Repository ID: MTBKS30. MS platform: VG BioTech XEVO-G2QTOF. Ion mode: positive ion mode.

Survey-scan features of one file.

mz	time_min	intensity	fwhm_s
151.075	2.65	2.1e2	12
706.186	2.65	1.6e2	7
129.053	2.65	1.5e2	7
316.144	2.65	1.3e2	9
179.033	2.66	7.5e2	7
334.145	2.66	3.0e2	5
692.199	2.66	2.6e2	5
221.090	2.66	2.2e2	4
141.958	2.66	1.9e2	12
193.133	2.68	7.8e2	6
1117.197	2.68	3.3e2	6
334.140	2.68	2.8e2	7
708.166	2.68	1.8e2	7
145.028	2.69	7.1e2	5
165.055	2.69	4.9e2	6
167.072	2.69	3.9e2	8
390.174	2.69	3.8e2	4
338.126	2.69	3.7e2	5
337.093	2.69	3.4e2	11
762.119	2.69	2.9e2	9
353.073	2.69	1.6e2	7
157.045	2.69	1.4e2	10
346.132	2.71	5.8e2	7
354.102	2.71	2.0e2	7
514.168	2.71	1.8e2	7
125.061	2.71	1.3e2	10
113.059	2.75	5.2e2	7
375.102	2.75	4.1e2	6
346.126	2.75	3.8e2	8
382.205	2.75	2.9e2	7
213.111	2.75	2.8e2	7
295.054	2.75	1.6e2	6
658.140	2.76	6.5e2	7
207.139	2.76	3.3e2	15
320.169	2.76	2.6e2	8
689.179	2.76	2.6e2	14
139.037	2.76	2.4e2	11
518.132	2.76	2.2e2	15
438.675	2.76	1.2e2	3
95.086	2.77	4.1e2	7
